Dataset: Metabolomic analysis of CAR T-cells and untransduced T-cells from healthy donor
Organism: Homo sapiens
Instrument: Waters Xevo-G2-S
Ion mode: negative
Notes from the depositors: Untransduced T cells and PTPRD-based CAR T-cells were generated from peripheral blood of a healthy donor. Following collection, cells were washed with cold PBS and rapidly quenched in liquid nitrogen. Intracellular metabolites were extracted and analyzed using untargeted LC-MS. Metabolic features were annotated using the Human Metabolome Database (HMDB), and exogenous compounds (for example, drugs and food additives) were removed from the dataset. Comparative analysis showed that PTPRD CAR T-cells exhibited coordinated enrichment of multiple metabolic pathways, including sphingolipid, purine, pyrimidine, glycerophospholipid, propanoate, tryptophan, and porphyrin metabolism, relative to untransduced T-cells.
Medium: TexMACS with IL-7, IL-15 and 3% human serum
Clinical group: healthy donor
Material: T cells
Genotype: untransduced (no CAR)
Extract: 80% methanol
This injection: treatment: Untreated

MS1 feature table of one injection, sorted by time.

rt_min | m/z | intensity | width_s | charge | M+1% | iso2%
15.64 | 510.887 | 1.4e4 | 73 | - | - | -
15.64 | 830.872 | 7.5e3 | 37 | - | - | -
15.64 | 365.243 | 7.2e3 | 6 | - | - | -
15.64 | 599.916 | 6.1e3 | 52 | - | - | -
15.64 | 310.182 | 5.0e3 | 7 | - | - | -
15.64 | 366.156 | 4.8e3 | 144 | - | - | -
15.64 | 619.310 | 3.7e3 | 40 | - | - | -
15.66 | 566.922 | 1.8e4 | 70 | - | - | -
15.66 | 762.885 | 1.3e4 | 39 | - | - | -
15.66 | 928.875 | 1.2e4 | 74 | - | - | -
15.66 | 889.911 | 5.6e3 | 36 | 1 | 53 | -
15.66 | 377.173 | 4.6e3 | 30 | - | - | -
15.66 | 808.873 | 4.5e3 | 22 | - | - | -
15.66 | 886.018 | 4.2e3 | 33 | - | - | -
15.66 | 766.885 | 4.0e3 | 51 | - | - | -
15.66 | 698.895 | 3.9e3 | 75 | - | - | -
15.66 | 957.893 | 3.7e3 | 15 | - | - | -
15.66 | 747.915 | 3.7e3 | 28 | - | - | -
15.67 | 848.841 | 1.3e4 | 26 | - | - | -
15.67 | 768.908 | 7.1e3 | 72 | - | - | -
15.67 | 766.878 | 3.9e3 | 15 | - | - | -
15.69 | 351.132 | 2.0e4 | 5 | - | - | -
15.69 | 592.989 | 3.7e3 | 11 | - | - | -
15.73 | 368.812 | 2.7e4 | 5 | - | - | -
15.73 | 561.141 | 4.1e3 | 7 | - | - | -
15.73 | 227.210 | 4.0e3 | 4 | - | - | -
15.74 | 956.123 | 6.3e3 | 32 | - | - | -
15.76 | 701.449 | 3.2e4 | 4 | - | - | -
15.76 | 677.433 | 9.7e3 | 4 | - | - | -
15.78 | 681.321 | 2.9e4 | 3 | - | - | -
15.78 | 781.331 | 1.9e4 | 4 | - | - | -
15.78 | 821.922 | 6.9e3 | 32 | - | - | -
15.78 | 807.352 | 3.8e3 | 30 | - | - | -
15.78 | 354.223 | 3.7e3 | 10 | - | - | -
15.79 | 865.927 | 1.7e4 | 49 | - | - | -
15.79 | 368.778 | 1.4e4 | 10 | - | - | -
15.79 | 664.443 | 1.2e4 | 4 | - | - | -
15.79 | 530.328 | 9.7e3 | 24 | - | - | -
15.79 | 1092.875 | 6.7e3 | 43 | - | - | -
15.79 | 913.072 | 3.7e3 | 12 | - | - | -
15.79 | 313.249 | 3.7e3 | 18 | - | - | -
15.81 | 457.333 | 4.7e3 | 6 | - | - | -
15.81 | 944.062 | 4.3e3 | 50 | - | - | -
15.83 | 552.387 | 2.0e4 | 4 | 1 | 32 | -
15.83 | 368.246 | 1.5e4 | 10 | - | - | -
15.85 | 433.249 | 1.3e4 | 31 | 1 | 24 | -
15.85 | 443.315 | 6.0e3 | 8 | - | - | -
15.85 | 815.290 | 5.2e3 | 8 | - | - | -
15.85 | 354.228 | 4.2e3 | 62 | - | - | -
15.85 | 447.311 | 4.0e3 | 9 | - | - | -
15.86 | 541.913 | 5.2e3 | 47 | - | - | -
15.86 | 421.220 | 3.9e3 | 7 | - | - | -
15.88 | 801.122 | 6.5e3 | 67 | - | - | -
15.88 | 501.238 | 4.2e3 | 23 | - | - | -
15.91 | 867.924 | 5.1e3 | 42 | - | - | -
15.91 | 869.112 | 4.7e3 | 71 | - | - | -
15.91 | 421.214 | 3.9e3 | 7 | - | - | -
15.95 | 362.539 | 8.5e3 | 8 | - | - | -
15.95 | 700.921 | 8.3e3 | 73 | - | - | -
15.95 | 804.602 | 8.2e3 | 91 | - | - | -
15.95 | 991.711 | 4.2e3 | 8 | - | - | -
15.97 | 971.112 | 2.7e4 | 5 | - | - | -
15.97 | 485.087 | 8.5e3 | 6 | - | - | -
15.97 | 585.390 | 6.3e3 | 8 | - | - | -
15.97 | 677.037 | 5.5e3 | 55 | - | - | -
15.97 | 836.896 | 5.2e3 | 52 | - | - | -
15.97 | 526.829 | 3.8e3 | 5 | - | - | -
15.97 | 747.261 | 3.7e3 | 25 | - | - | -
15.98 | 440.903 | 2.6e4 | 4 | - | - | -
15.98 | 147.003 | 2.3e4 | 4 | - | - | -
15.98 | 121.035 | 1.8e4 | 4 | - | - | -
15.98 | 508.892 | 1.8e4 | 4 | - | - | -
15.98 | 178.955 | 8.9e3 | 4 | - | - | -
15.99 | 866.920 | 3.2e4 | 50 | - | - | -
15.99 | 632.933 | 1.0e4 | 74 | - | - | -
15.99 | 665.145 | 8.5e3 | 89 | - | - | -
15.99 | 805.608 | 4.9e3 | 51 | - | - | -
15.99 | 462.178 | 4.5e3 | 19 | - | - | -
16.01 | 600.390 | 2.0e4 | 15 | 1 | 48 | -
16.01 | 429.956 | 5.5e3 | 39 | - | - | -
16.01 | 904.881 | 5.0e3 | 51 | - | - | -
16.01 | 362.599 | 4.3e3 | 4 | - | - | -
16.01 | 593.058 | 3.9e3 | 9 | - | - | -
16.03 | 854.620 | 3.7e3 | 62 | - | - | -
16.05 | 368.903 | 1.4e4 | 59 | - | - | -
16.05 | 365.244 | 5.3e3 | 18 | - | - | -
16.05 | 608.077 | 4.6e3 | 48 | - | - | -
16.06 | 430.949 | 2.5e4 | 49 | 1 | 10 | -
16.06 | 943.066 | 1.8e4 | 47 | - | - | -
16.06 | 564.943 | 1.1e4 | 114 | - | - | -
16.06 | 526.838 | 5.9e3 | 9 | - | - | -
16.08 | 568.381 | 1.4e4 | 4 | 1 | 28 | -
16.08 | 804.843 | 4.7e3 | 22 | - | - | -
16.10 | 367.241 | 2.7e4 | 5 | 1 | 39 | -
16.10 | 457.331 | 9.2e3 | 4 | - | - | -
16.10 | 377.286 | 8.1e3 | 57 | - | - | -
16.10 | 807.347 | 4.5e3 | 19 | - | - | -
16.11 | 441.318 | 5.1e3 | 7 | - | - | -
16.11 | 602.868 | 3.9e3 | 47 | - | - | -
16.13 | 496.946 | 2.5e4 | 89 | - | - | -
16.13 | 604.893 | 9.7e3 | 191 | - | - | -
16.13 | 443.317 | 7.5e3 | 5 | - | - | -
16.13 | 747.591 | 5.1e3 | 22 | 1 | 45 | -
16.13 | 670.858 | 3.8e3 | 39 | - | - | -
16.13 | 845.937 | 3.7e3 | 31 | - | - | -
16.13 | 522.929 | 3.7e3 | 31 | - | - | -
16.15 | 498.940 | 1.2e4 | 116 | - | - | -
16.15 | 362.569 | 7.2e3 | 12 | - | - | -
16.15 | 223.035 | 6.0e3 | 8 | - | - | -
16.17 | 368.843 | 7.8e3 | 7 | - | - | -
16.17 | 239.072 | 5.8e3 | 23 | - | - | -
16.17 | 310.185 | 4.9e3 | 8 | - | - | -
16.18 | 285.253 | 7.6e3 | 8 | - | - | -
16.18 | 409.197 | 5.8e3 | 21 | - | - | -
16.18 | 330.910 | 4.6e3 | 60 | - | - | -
16.18 | 195.060 | 4.6e3 | 33 | - | - | -
16.20 | 196.029 | 4.1e3 | 228 | - | - | -
16.20 | 1027.191 | 3.8e3 | 14 | - | - | -
16.22 | 672.884 | 9.0e3 | 73 | - | - | -
16.22 | 249.158 | 4.2e3 | 115 | - | - | -
16.23 | 525.324 | 9.5e3 | 4 | - | - | -
16.23 | 425.320 | 8.1e3 | 4 | - | - | -
16.23 | 571.375 | 8.0e3 | 7 | - | - | -
16.23 | 458.336 | 7.0e3 | 5 | - | - | -
16.23 | 532.885 | 6.9e3 | 57 | - | - | -
16.23 | 1049.756 | 4.7e3 | 7 | 1 | 66 | -
16.23 | 360.987 | 4.5e3 | 104 | - | - | -
16.23 | 441.271 | 4.4e3 | 20 | - | - | -
16.23 | 937.109 | 3.8e3 | 24 | - | - | -
16.25 | 328.915 | 1.0e4 | 145 | - | - | -
16.25 | 536.903 | 7.8e3 | 193 | - | - | -
16.25 | 1250.341 | 5.0e3 | 16 | - | - | -
16.25 | 714.866 | 3.7e3 | 46 | - | - | -
16.27 | 764.477 | 3.2e4 | 8 | 1 | 49 | 15
16.27 | 318.980 | 3.9e3 | 13 | - | - | -
16.29 | 641.113 | 1.9e4 | 5 | - | - | -
16.29 | 832.467 | 1.4e4 | 7 | 1 | 46 | -
16.29 | 341.121 | 7.7e3 | 322 | - | - | -
16.29 | 669.105 | 6.0e3 | 5 | - | - | -
16.30 | 299.269 | 1.2e4 | 5 | - | - | -
16.30 | 702.904 | 7.0e3 | 75 | - | - | -
16.30 | 808.862 | 5.6e3 | 52 | - | - | -
16.30 | 590.921 | 4.3e3 | 39 | - | - | -
16.30 | 938.821 | 4.0e3 | 33 | - | - | -
16.32 | 258.159 | 1.2e4 | 53 | 1 | 18 | -
16.32 | 736.854 | 6.5e3 | 63 | - | - | -
16.32 | 377.173 | 3.7e3 | 6 | - | - | -
16.34 | 585.388 | 1.4e4 | 5 | - | - | -
16.34 | 762.890 | 5.5e3 | 24 | - | - | -
16.34 | 669.542 | 5.3e3 | 85 | - | - | -
16.35 | 274.000 | 2.6e4 | 45 | 1 | 14 | -
16.35 | 792.888 | 2.6e4 | 55 | - | - | -
16.35 | 526.840 | 7.0e3 | 10 | - | - | -
16.37 | 471.348 | 6.0e3 | 13 | - | - | -
16.37 | 805.614 | 4.6e3 | 27 | - | - | -
16.37 | 411.361 | 4.6e3 | 5 | - | - | -
16.37 | 385.954 | 4.3e3 | 188 | - | - | -
16.37 | 260.924 | 4.0e3 | 59 | - | - | -
16.39 | 668.865 | 8.6e3 | 60 | - | - | -
16.39 | 361.178 | 7.6e3 | 130 | - | - | -
16.39 | 398.900 | 6.8e3 | 63 | - | - | -
16.39 | 239.070 | 5.9e3 | 8 | - | - | -
16.39 | 661.807 | 5.1e3 | 50 | - | - | -
16.39 | 479.372 | 4.1e3 | 55 | - | - | -
16.41 | 589.923 | 9.4e3 | 192 | - | - | -
16.41 | 453.943 | 6.7e3 | 191 | - | - | -
16.41 | 996.857 | 6.5e3 | 61 | - | - | -
16.41 | 990.837 | 6.0e3 | 41 | - | - | -
16.41 | 870.832 | 4.9e3 | 40 | - | - | -
16.41 | 468.913 | 4.4e3 | 133 | - | - | -
16.42 | 860.877 | 1.6e4 | 52 | - | - | -
16.42 | 634.915 | 7.9e3 | 63 | - | - | -
16.42 | 473.302 | 4.7e3 | 46 | - | - | -
16.42 | 651.896 | 4.5e3 | 24 | - | - | -
16.44 | 466.238 | 1.8e4 | 4 | - | - | -
16.44 | 433.347 | 7.7e3 | 4 | - | - | -
16.44 | 578.890 | 4.8e3 | 218 | - | - | -
16.44 | 1064.844 | 4.3e3 | 51 | - | - | -
16.44 | 876.855 | 4.2e3 | 36 | - | - | -
16.46 | 834.220 | 1.4e4 | 5 | - | - | -
16.46 | 600.876 | 8.6e3 | 63 | - | - | -
16.46 | 157.017 | 7.7e3 | 215 | - | - | -
16.46 | 1027.203 | 6.6e3 | 16 | - | - | -
16.46 | 1087.147 | 4.1e3 | 35 | - | - | -
16.47 | 786.870 | 1.8e4 | 53 | - | - | -
16.47 | 465.341 | 5.1e3 | 5 | - | - | -
16.47 | 923.090 | 5.0e3 | 113 | - | - | -
16.47 | 770.892 | 4.5e3 | 74 | - | - | -
16.47 | 129.981 | 4.0e3 | 44 | - | - | -
16.47 | 524.867 | 3.7e3 | 16 | - | - | -
16.49 | 521.932 | 7.5e3 | 189 | - | - | -
16.49 | 740.873 | 7.3e3 | 57 | - | - | -
16.49 | 292.996 | 5.0e3 | 189 | - | - | -
16.49 | 600.395 | 4.8e3 | 22 | - | - | -
16.49 | 646.878 | 4.2e3 | 42 | - | - | -
16.49 | 725.157 | 3.9e3 | 14 | - | - | -
16.51 | 922.848 | 8.5e3 | 51 | - | - | -
16.51 | 342.883 | 5.1e3 | 64 | - | - | -
16.51 | 330.911 | 4.8e3 | 54 | - | - | -
16.51 | 781.092 | 4.1e3 | 27 | - | - | -
